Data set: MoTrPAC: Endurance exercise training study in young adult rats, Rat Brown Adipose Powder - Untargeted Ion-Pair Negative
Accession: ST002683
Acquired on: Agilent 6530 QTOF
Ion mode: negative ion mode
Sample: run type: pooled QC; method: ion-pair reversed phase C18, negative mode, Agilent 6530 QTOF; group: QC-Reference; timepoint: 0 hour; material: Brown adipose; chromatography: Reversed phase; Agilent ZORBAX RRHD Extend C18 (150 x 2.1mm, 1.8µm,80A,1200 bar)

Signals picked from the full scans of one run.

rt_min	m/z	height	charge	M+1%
14.80	570.331	2.1e3	1	53
14.80	595.290	2.0e3	-	-
14.80	1134.028	1.7e3	-	-
14.80	467.107	1.7e3	-	-
14.82	557.428	7.1e3	1	33
14.82	629.245	3.8e3	-	-
14.82	489.366	3.1e3	1	49
14.82	999.253	1.8e3	1	54
14.82	493.338	1.8e3	-	-
14.82	1084.228	1.7e3	-	-
14.83	829.295	4.6e3	1	45
14.83	298.157	3.7e3	-	-
14.83	337.185	3.0e3	-	-
14.83	654.305	2.8e3	-	-
14.83	1006.011	2.7e3	-	-
14.83	744.320	2.3e3	1	51
14.83	914.274	2.3e3	1	56
14.83	922.027	1.7e3	-	-
14.85	496.143	7.6e3	-	-
14.85	666.097	4.8e3	-	-
14.85	531.272	4.7e3	1	30
14.85	659.343	4.6e3	-	-
14.85	323.188	4.5e3	-	-
14.85	496.312	4.4e3	-	-
14.85	929.292	4.4e3	1	45
14.85	1183.221	3.7e3	-	-
14.85	637.360	3.7e3	1	53
14.85	1014.270	3.2e3	-	-
14.85	388.180	2.8e3	-	-
14.85	495.304	2.0e3	-	-
14.85	450.263	1.9e3	-	-
14.86	552.333	6.4e3	1	43
14.86	826.469	5.2e3	1	49
14.86	852.584	4.4e3	-	-
14.86	520.267	3.9e3	-	-
14.86	818.500	3.5e3	-	-
14.86	670.233	3.4e3	-	-
14.86	848.453	3.2e3	1	47
14.86	582.119	3.0e3	-	-
14.86	755.211	2.6e3	-	-
14.86	592.392	2.6e3	-	-
14.86	607.328	2.5e3	-	-
14.86	415.353	2.4e3	-	-
14.86	492.165	2.2e3	-	-
14.86	760.338	2.2e3	-	-
14.86	903.479	2.1e3	-	-
14.86	1021.530	2.0e3	1	59
14.86	471.215	1.9e3	-	-
14.86	425.110	1.8e3	-	-
14.86	559.402	1.8e3	-	-
14.86	565.333	1.7e3	-	-
14.88	378.156	5.7e3	-	-
14.88	507.274	4.5e3	-	-
14.88	335.190	3.2e3	-	-
14.88	640.284	2.6e3	-	-
14.88	225.185	2.6e3	-	-
14.88	836.587	1.8e3	1	61
14.90	751.277	5.3e3	-	-
14.90	476.279	5.0e3	-	-
14.90	929.493	4.8e3	1	46
14.90	1014.471	2.6e3	1	64
14.90	100.934	2.2e3	-	-
14.91	1005.006	6.7e3	-	-
14.91	1089.987	5.3e3	-	-
14.91	836.254	4.2e3	-	-
14.91	1174.966	4.0e3	-	-
14.91	667.097	2.3e3	-	-
14.91	1184.226	1.9e3	1	77
14.91	554.302	1.9e3	-	-
14.93	609.364	7.3e3	1	50
14.93	1013.267	6.7e3	-	-
14.93	1098.245	5.9e3	1	41
14.93	759.338	5.5e3	-	-
14.93	572.316	3.2e3	-	-
14.93	367.216	3.0e3	-	-
14.93	297.243	2.6e3	-	-
14.93	853.588	2.5e3	-	-
14.93	1106.509	2.3e3	1	72
14.93	1015.267	1.9e3	-	-
14.93	621.394	1.8e3	1	51
14.93	1191.485	1.7e3	-	-
14.93	593.371	1.7e3	-	-
14.95	524.278	6.5e3	1	38
14.95	581.120	6.3e3	-	-
14.95	892.517	3.7e3	-	-
14.95	497.142	3.3e3	-	-
14.95	944.943	2.6e3	-	-
14.95	435.211	2.5e3	-	-
14.95	780.527	2.1e3	1	58
14.95	977.495	2.0e3	-	-
14.96	570.308	3.4e3	-	-
14.96	714.296	3.4e3	-	-
14.96	279.233	2.9e3	-	-
14.96	411.243	2.6e3	-	-
14.96	115.921	2.3e3	-	-
14.96	933.427	2.0e3	-	-
14.98	953.494	6.9e3	1	63
14.98	548.319	6.3e3	1	27
14.98	670.234	5.4e3	1	32
14.98	1038.473	4.6e3	1	73
14.98	528.273	4.5e3	1	29
14.98	755.211	4.5e3	1	31
14.98	1123.448	4.0e3	-	-
14.98	1043.611	3.4e3	-	-
14.98	840.189	2.9e3	-	-
15.00	1030.208	6.9e3	1	41
15.00	1115.186	6.5e3	1	31
15.00	1148.654	5.7e3	1	68
15.00	687.324	4.7e3	-	-
15.00	854.500	3.5e3	1	47
15.00	684.349	3.4e3	1	52
15.00	925.165	2.6e3	-	-
15.00	1010.143	1.8e3	-	-
15.00	455.269	1.8e3	-	-
15.01	540.332	3.7e3	1	43
15.01	1019.611	2.2e3	1	52
15.01	656.267	2.2e3	1	38
15.01	213.186	1.9e3	-	-
15.03	1124.653	7.3e3	1	58
15.03	561.257	2.5e3	-	-
15.03	646.235	2.0e3	-	-
15.03	1099.447	1.7e3	-	-
15.05	1185.632	7.8e3	1	74
15.05	663.324	7.2e3	1	33
15.05	1176.164	5.8e3	1	39
15.05	844.516	5.7e3	-	-
15.05	660.350	5.6e3	1	52
15.05	830.502	3.7e3	1	51
15.05	353.218	3.1e3	-	-
15.05	504.311	2.7e3	-	-
15.05	882.532	1.8e3	-	-
15.05	816.484	1.7e3	-	-
15.05	915.481	1.7e3	1	51
15.06	943.510	5.0e3	1	52
15.06	349.207	4.5e3	-	-
15.06	671.352	3.3e3	1	33
15.06	1028.490	3.1e3	1	64
15.06	1047.486	2.3e3	-	-
15.06	1198.443	1.9e3	-	-
15.06	657.336	1.6e3	-	-
15.08	470.262	6.6e3	-	-
15.08	251.202	5.9e3	-	-
15.08	421.205	3.1e3	1	33
15.08	1113.466	2.5e3	1	40
15.08	608.352	1.7e3	-	-
15.10	597.305	7.1e3	-	-
15.10	934.043	4.7e3	-	-
15.10	975.499	3.6e3	1	65
15.10	433.237	2.5e3	-	-
15.10	526.459	2.1e3	-	-
15.10	618.300	1.7e3	-	-
15.11	764.088	6.8e3	1	28
15.11	526.296	4.2e3	1	43
15.11	595.136	2.6e3	1	45
15.11	271.228	2.0e3	-	-
15.11	483.276	1.9e3	-	-
15.11	711.384	1.9e3	-	-
15.13	631.337	6.0e3	1	40
15.13	680.364	3.9e3	1	41
15.13	628.363	2.8e3	-	-
15.13	484.278	2.0e3	-	-
15.13	569.322	1.9e3	-	-
15.13	570.329	1.7e3	-	-
15.15	982.208	6.8e3	-	-
15.15	1067.186	6.3e3	-	-
15.15	1152.162	4.7e3	-	-
15.15	834.533	4.5e3	1	50
15.15	283.264	4.2e3	-	-
15.15	639.324	2.9e3	-	-
15.15	1052.654	2.8e3	-	-
15.15	919.511	2.6e3	-	-
15.15	765.341	2.4e3	1	44
15.15	820.516	1.8e3	-	-
15.15	1004.488	1.8e3	1	57
15.16	573.423	5.1e3	1	33
15.16	994.941	1.8e3	-	-
15.18	367.231	5.1e3	1	38
15.18	572.305	4.3e3	1	32
15.18	607.261	2.7e3	1	38
15.18	473.233	2.2e3	-	-
15.18	457.401	2.2e3	1	36
15.20	849.066	6.0e3	1	30
15.20	509.291	4.6e3	-	-
15.20	1166.697	4.4e3	-	-
15.20	1019.021	3.9e3	-	-
15.20	1104.000	3.6e3	1	40
15.20	239.202	2.9e3	-	-
15.20	1188.978	2.8e3	1	33
15.21	996.742	6.4e3	1	10
15.21	316.921	4.7e3	-	-
15.21	438.271	1.7e3	-	-
15.21	1075.973	1.7e3	-	-
15.23	911.764	6.9e3	-	-
15.23	425.258	6.5e3	1	34
15.23	1081.719	5.1e3	-	-
15.23	231.944	4.7e3	-	-
15.23	692.315	3.3e3	1	45
15.23	974.207	2.8e3	-	-
15.23	461.367	2.5e3	-	-
15.23	889.228	2.3e3	-	-
